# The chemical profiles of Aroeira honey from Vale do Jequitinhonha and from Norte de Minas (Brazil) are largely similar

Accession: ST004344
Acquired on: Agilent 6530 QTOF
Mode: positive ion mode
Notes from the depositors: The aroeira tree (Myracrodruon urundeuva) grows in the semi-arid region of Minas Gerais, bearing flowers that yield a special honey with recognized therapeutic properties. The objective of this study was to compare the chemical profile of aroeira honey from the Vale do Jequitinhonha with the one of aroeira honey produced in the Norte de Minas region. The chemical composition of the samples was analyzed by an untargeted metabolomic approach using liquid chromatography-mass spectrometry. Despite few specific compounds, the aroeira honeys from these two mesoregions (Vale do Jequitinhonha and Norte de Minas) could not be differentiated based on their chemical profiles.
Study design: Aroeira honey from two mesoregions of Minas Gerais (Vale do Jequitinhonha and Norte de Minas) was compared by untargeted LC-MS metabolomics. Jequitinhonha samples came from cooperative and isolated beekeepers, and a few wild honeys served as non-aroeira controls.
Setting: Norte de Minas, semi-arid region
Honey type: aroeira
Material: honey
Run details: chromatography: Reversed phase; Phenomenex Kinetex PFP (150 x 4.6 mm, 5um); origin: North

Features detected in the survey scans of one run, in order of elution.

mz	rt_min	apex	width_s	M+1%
277.050	2.73	2.9e3	12	-
196.097	2.73	2.3e3	8	-
167.023	2.73	2.3e3	8	-
271.045	2.73	2.1e3	10	-
183.052	2.73	2.1e3	8	-
295.014	2.73	2.0e3	6	-
130.086	2.73	2.0e3	5	-
159.024	2.73	1.7e3	19	-
441.091	2.73	1.5e3	5	-
273.031	2.73	1.5e3	9	-
247.077	2.73	1.4e3	9	-
283.041	2.73	1.4e3	11	-
202.108	2.73	1.3e3	5	-
156.959	2.73	1.3e3	14	-
434.618	2.73	1.3e3	11	-
337.164	2.73	1.2e3	4	-
257.051	2.73	1.2e3	4	-
201.008	2.74	5.1e3	20	-
307.011	2.74	4.5e3	12	-
270.968	2.74	4.2e3	28	-
182.997	2.74	3.7e3	21	-
291.040	2.74	3.7e3	20	-
289.053	2.74	2.1e3	10	-
708.221	2.74	1.5e3	6	-
131.018	2.74	1.2e3	3	-
723.184	2.74	1.1e3	8	-
463.069	2.74	1.1e3	5	-
155.020	2.75	5.0e3	20	-
433.020	2.75	4.0e3	16	-
112.076	2.75	3.5e3	10	-
114.948	2.75	3.5e3	21	-
219.018	2.75	3.2e3	26	-
234.990	2.75	3.0e3	23	-
140.988	2.75	1.9e3	5	-
203.096	2.75	1.7e3	12	-
211.018	2.75	1.4e3	16	-
127.075	2.75	1.4e3	6	-
137.017	2.75	1.3e3	11	-
479.047	2.75	1.2e3	6	-
114.058	2.75	1.1e3	6	-
633.157	2.75	1.1e3	3	-
259.040	2.76	4.7e3	16	-
145.009	2.76	2.9e3	18	-
198.090	2.76	2.5e3	4	-
229.030	2.76	2.2e3	15	-
199.020	2.76	1.9e3	11	-
110.011	2.76	1.6e3	14	-
597.109	2.77	2.9e3	16	-
282.076	2.77	2.1e3	7	-
272.965	2.77	2.1e3	24	-
599.110	2.77	1.3e3	19	-
585.118	2.77	1.1e3	7	-
441.180	2.77	4.3e3	13	-
146.023	2.77	2.6e3	12	-
495.018	2.77	1.7e3	12	-
161.032	2.77	1.7e3	5	-
110.066	2.77	1.6e3	4	-
171.023	2.77	1.5e3	15	-
175.019	2.77	1.3e3	6	-
128.103	2.77	1.2e3	5	-
126.948	2.78	4.3e3	26	-
295.012	2.78	2.0e3	16	-
307.065	2.78	1.8e3	6	-
377.101	2.78	1.7e3	12	-
215.110	2.78	1.6e3	8	-
270.136	2.78	1.3e3	3	-
113.058	2.78	1.2e3	12	-
316.993	2.78	1.2e3	4	-
124.991	2.79	2.4e3	28	-
380.184	2.79	2.2e3	5	-
431.167	2.79	1.9e3	11	-
198.083	2.79	1.8e3	6	-
183.048	2.79	1.8e3	5	-
114.997	2.79	1.8e3	18	-
332.134	2.79	1.7e3	11	-
310.140	2.79	1.6e3	6	-
113.023	2.79	1.5e3	9	-
207.030	2.79	1.4e3	4	-
281.126	2.79	1.1e3	6	-
112.050	2.80	3.5e3	5	-
173.029	2.80	2.8e3	15	-
288.105	2.80	2.1e3	3	-
309.051	2.80	1.8e3	8	-
246.135	2.80	1.7e3	9	-
168.959	2.80	1.6e3	15	-
119.088	2.80	1.5e3	6	-
263.563	2.80	1.4e3	9	-
370.082	2.80	1.4e3	5	-
415.008	2.80	1.3e3	21	-
182.082	2.80	1.2e3	5	-
106.066	2.81	4.7e3	5	-
331.061	2.81	2.7e3	26	-
247.040	2.81	2.5e3	10	-
122.097	2.81	2.3e3	6	-
397.095	2.81	2.3e3	8	-
415.106	2.81	1.8e3	5	-
295.064	2.81	1.8e3	8	-
272.116	2.81	1.7e3	5	-
245.056	2.81	1.6e3	4	-
239.101	2.81	1.5e3	4	-
230.054	2.81	1.2e3	5	-
325.022	2.81	1.1e3	4	-
189.009	2.82	4.0e3	7	-
139.039	2.82	3.4e3	5	-
287.073	2.82	2.7e3	6	-
435.020	2.82	1.8e3	7	-
128.986	2.82	1.6e3	11	-
126.969	2.82	1.5e3	36	-
319.151	2.82	1.5e3	7	-
242.144	2.82	1.5e3	5	-
337.159	2.82	1.4e3	7	-
206.045	2.83	4.5e3	6	-
288.080	2.83	2.7e3	10	-
321.050	2.83	2.3e3	11	-
427.074	2.83	1.9e3	8	-
279.040	2.83	1.8e3	20	-
627.120	2.83	1.8e3	5	-
170.033	2.83	1.3e3	10	-
129.054	2.83	1.3e3	16	-
252.089	2.83	1.2e3	6	-
421.131	2.83	1.2e3	10	-
131.018	2.83	1.1e3	6	-
157.049	2.83	1.1e3	6	-
454.184	2.83	1.1e3	4	-
215.050	2.83	4.3e3	7	-
189.042	2.83	2.0e3	16	-
249.031	2.83	2.0e3	8	-
465.068	2.83	1.9e3	7	-
577.155	2.83	1.5e3	7	-
453.178	2.83	1.5e3	13	-
325.024	2.83	1.4e3	4	-
424.179	2.83	1.3e3	16	-
185.041	2.84	4.0e3	23	-
274.130	2.84	3.4e3	13	-
125.022	2.84	3.0e3	9	-
374.179	2.84	2.8e3	12	-
198.048	2.84	2.0e3	10	-
303.112	2.84	1.8e3	8	-
280.061	2.84	1.8e3	3	-
307.106	2.84	1.6e3	12	-
390.144	2.84	1.6e3	9	-
252.956	2.84	1.6e3	8	-
301.052	2.84	1.5e3	15	-
184.061	2.84	1.4e3	5	-
319.063	2.84	1.4e3	14	-
523.159	2.84	1.3e3	11	-
281.132	2.84	1.2e3	10	-
257.055	2.84	1.2e3	6	-
434.118	2.85	2.0e3	5	-
324.129	2.85	1.3e3	4	-
146.055	2.85	1.1e3	4	-
127.072	2.85	1.1e3	7	-
125.069	2.85	1.1e3	5	-
271.041	2.86	1.3e3	10	-
435.170	2.86	1.2e3	9	-
114.968	2.86	1.2e3	14	-
301.093	2.86	1.1e3	3	-
483.169	2.87	2.6e3	9	-
218.072	2.87	1.9e3	24	-
417.048	2.87	1.9e3	16	-
167.024	2.87	1.9e3	8	-
215.020	2.87	1.6e3	9	-
314.123	2.87	1.4e3	14	-
442.182	2.87	1.4e3	11	-
435.163	2.87	1.3e3	11	-
231.018	2.87	1.2e3	7	-
168.066	2.87	1.1e3	7	-
296.124	2.88	4.9e3	10	-
279.073	2.88	2.1e3	14	-
380.189	2.88	2.0e3	5	-
198.089	2.88	2.0e3	6	-
276.144	2.88	1.7e3	10	-
252.959	2.88	1.6e3	8	-
298.113	2.88	1.4e3	10	-
462.162	2.88	1.4e3	17	-
411.091	2.88	1.2e3	8	-
109.102	2.88	1.1e3	6	-
133.050	2.88	2.0e3	9	-
287.071	2.88	1.7e3	7	-
449.073	2.88	1.5e3	13	-
325.116	2.88	1.5e3	7	-
199.017	2.88	1.5e3	4	-
358.142	2.88	1.4e3	4	-
350.144	2.88	1.1e3	5	-
169.008	2.89	3.8e3	26	-
437.124	2.89	1.9e3	8	-
393.100	2.89	1.8e3	27	-
293.068	2.89	1.3e3	6	-
397.104	2.89	1.2e3	3	-
245.060	2.90	2.5e3	7	-
295.011	2.90	1.5e3	4	-
215.017	2.90	1.3e3	7	-
350.108	2.90	1.2e3	5	-
124.040	2.91	3.1e3	10	-
416.158	2.91	2.3e3	17	42
356.155	2.91	2.2e3	24	-
130.992	2.91	1.7e3	14	-
486.185	2.91	1.7e3	4	-
272.110	2.92	1.6e3	3	-
258.105	2.92	1.4e3	5	-
369.071	2.92	1.3e3	4	-
321.053	2.92	1.1e3	8	-
175.020	2.92	1.1e3	13	-
141.055	2.92	1.1e3	8	-
232.126	2.93	2.9e3	9	-
382.154	2.93	1.5e3	24	-
388.181	2.93	1.4e3	8	-
324.132	2.93	1.1e3	12	-
435.058	2.93	4.0e3	22	-
236.150	2.93	3.0e3	8	-
343.152	2.93	1.5e3	17	-
138.963	2.93	1.2e3	6	-
227.049	2.93	1.2e3	4	-
280.137	2.94	2.9e3	6	-
451.032	2.94	1.7e3	22	-
671.199	2.95	1.6e3	13	-
263.130	2.95	1.2e3	9	-
303.118	2.96	3.6e3	9	-
345.080	2.96	3.0e3	7	-
301.090	2.96	1.9e3	8	-
398.149	2.96	1.4e3	3	-
409.129	2.96	1.3e3	18	-
479.047	2.96	1.3e3	10	-
211.018	2.96	1.2e3	8	-
305.135	2.97	2.7e3	10	-
486.182	2.97	2.3e3	7	-
316.993	2.97	2.0e3	10	-
290.124	2.97	1.7e3	11	-
340.148	2.97	1.2e3	8	-
437.056	2.98	2.2e3	19	-
252.955	2.98	1.7e3	14	-
497.058	2.98	1.6e3	26	-
199.057	2.98	1.6e3	14	-
525.128	2.98	1.5e3	21	-
191.545	2.98	1.1e3	5	-
481.152	2.98	1.1e3	7	-
290.119	2.99	1.3e3	5	-
149.059	2.99	1.2e3	7	-
156.960	2.99	1.1e3	6	-
322.152	2.99	2.0e3	4	-
287.076	2.99	1.4e3	20	-
223.060	2.99	1.3e3	3	-
159.021	2.99	1.2e3	5	-
382.083	2.99	1.1e3	7	-
310.090	3.00	2.9e3	9	-
511.155	3.00	1.8e3	12	-
427.078	3.00	1.5e3	14	-
279.071	3.00	1.4e3	5	-
167.029	3.01	1.7e3	11	-
261.029	3.01	1.3e3	10	-
377.098	3.01	1.1e3	5	-
305.083	3.02	2.5e3	27	-
140.962	3.02	1.4e3	12	-
302.086	3.02	1.3e3	7	-
275.129	3.02	1.1e3	13	-
274.132	3.03	3.1e3	5	-
219.020	3.03	1.9e3	5	-
442.191	3.03	1.4e3	6	-
241.025	3.03	1.2e3	11	-
223.063	3.03	1.1e3	15	-
346.111	3.04	3.2e3	12	-
317.120	3.04	3.0e3	7	-
172.097	3.04	3.0e3	8	-
298.116	3.04	2.6e3	6	-
254.995	3.04	1.6e3	24	-
265.024	3.04	3.5e3	29	-
293.144	3.04	1.6e3	3	-
152.903	3.04	1.5e3	17	-
246.133	3.04	1.4e3	15	-
188.093	3.04	1.2e3	7	-
295.011	3.04	1.2e3	4	-
146.085	3.05	3.0e3	4	-
322.121	3.05	2.6e3	5	-
240.943	3.05	2.3e3	37	-
362.176	3.05	1.3e3	3	-
158.081	3.05	1.2e3	10	-
314.124	3.05	1.1e3	5	-
318.155	3.06	3.5e3	7	-
144.066	3.06	2.2e3	5	-
302.144	3.06	2.0e3	13	-
122.058	3.06	1.4e3	5	-
180.975	3.06	1.4e3	7	-
348.161	3.06	1.4e3	5	-
541.235	3.06	1.2e3	4	-
301.088	3.06	1.1e3	8	-
256.081	3.07	1.8e3	5	-
128.986	3.07	1.7e3	8	-
145.011	3.07	1.4e3	5	-
159.024	3.07	1.4e3	12	-
324.139	3.07	1.2e3	6	-
124.039	3.08	3.0e3	6	-
258.133	3.08	2.5e3	9	-
322.149	3.08	2.0e3	6	-
136.991	3.08	1.9e3	10	-
276.077	3.08	1.6e3	7	-
382.158	3.08	1.4e3	5	-
274.092	3.08	1.2e3	4	-
196.062	3.08	1.2e3	3	-
281.072	3.09	2.0e3	4	-
316.993	3.09	1.7e3	3	-
343.155	3.09	1.6e3	4	-
441.805	3.09	1.3e3	12	-
441.297	3.09	1.2e3	11	-
122.097	3.10	3.3e3	3	-
271.087	3.10	1.8e3	4	-
109.943	3.10	1.6e3	4	-
122.965	3.10	1.5e3	3	-
314.086	3.10	3.7e3	4	-
119.036	3.10	2.1e3	4	-
315.099	3.10	1.2e3	5	-
121.029	3.11	2.7e3	7	-
260.149	3.11	1.8e3	5	-
297.240	3.11	1.7e3	16	-
130.051	3.11	1.5e3	10	-
315.156	3.11	1.3e3	6	-
205.061	3.11	1.1e3	8	-
198.077	3.12	1.4e3	8	-
172.060	3.12	1.3e3	4	-
128.107	3.12	1.2e3	4	-
310.141	3.12	1.1e3	13	-
474.159	3.13	5.0e3	6	23
161.067	3.13	4.7e3	11	-
244.942	3.13	1.7e3	47	-
226.109	3.13	1.4e3	5	-
174.040	3.13	1.2e3	4	-
298.118	3.13	1.2e3	3	-
303.124	3.14	2.0e3	4	-
332.133	3.14	1.9e3	9	-
168.067	3.14	1.5e3	7	-
127.074	3.14	1.1e3	20	-
155.019	3.15	1.6e3	9	-
242.065	3.15	1.5e3	4	-
374.181	3.15	1.5e3	11	-
114.092	3.15	1.4e3	10	-
170.081	3.15	3.8e3	5	-
102.092	3.15	1.4e3	5	-
427.075	3.15	1.2e3	15	-
523.164	3.16	1.7e3	23	-
160.097	3.16	1.6e3	12	-
112.994	3.16	1.3e3	23	-
343.155	3.17	1.3e3	7	-
235.139	3.17	1.2e3	7	-
245.122	3.18	3.2e3	13	-
144.981	3.19	1.7e3	8	-
282.144	3.19	1.2e3	6	-
419.116	3.19	1.2e3	7	-
100.957	3.20	1.5e3	8	-
144.066	3.20	1.3e3	6	-
238.121	3.20	1.3e3	6	-
252.087	3.20	1.2e3	11	-
356.155	3.20	2.0e3	19	-
253.072	3.20	1.2e3	13	-
235.136	3.20	1.2e3	4	-
220.110	3.20	1.2e3	5	-
349.107	3.21	2.3e3	14	-
301.090	3.21	1.6e3	11	-
130.991	3.21	1.1e3	8	-
152.070	3.22	3.0e3	9	-
149.057	3.22	1.7e3	4	-
106.066	3.23	5.0e3	5	-
330.153	3.23	1.9e3	5	-
273.185	3.23	1.2e3	15	-
109.944	3.23	1.1e3	4	-
213.124	3.24	1.4e3	5	-
186.113	3.24	1.3e3	6	-
290.135	3.24	1.2e3	4	-
185.041	3.25	2.9e3	6	-
246.132	3.25	1.3e3	12	-
140.987	3.26	2.5e3	6	-
162.076	3.26	1.4e3	9	-
354.139	3.27	1.6e3	6	-
156.960	3.27	1.1e3	4	-
199.058	3.29	1.5e3	6	-
144.982	3.29	1.3e3	17	-
123.047	3.29	1.1e3	7	-
302.143	3.30	2.9e3	6	-
329.171	3.30	2.1e3	6	-
316.998	3.30	1.2e3	6	-
167.034	3.31	1.6e3	6	-
324.133	3.31	1.6e3	8	-
241.071	3.32	3.0e3	5	-
289.094	3.32	2.4e3	3	-
272.115	3.32	2.1e3	4	-
318.159	3.32	1.7e3	4	-
146.083	3.32	1.3e3	5	-
252.957	3.32	1.3e3	23	-
184.097	3.33	2.7e3	3	-
338.134	3.33	2.6e3	3	-
272.111	3.33	2.6e3	4	-
368.145	3.33	1.2e3	4	-
217.068	3.35	5.3e3	4	-
426.153	3.35	2.8e3	4	-
413.156	3.35	2.4e3	5	-
370.168	3.35	1.2e3	17	-
422.166	3.36	4.8e3	4	-
404.156	3.36	4.1e3	4	36
396.133	3.36	2.5e3	7	-
376.162	3.36	2.2e3	6	-
470.184	3.36	1.6e3	5	-
180.101	3.36	1.4e3	5	-
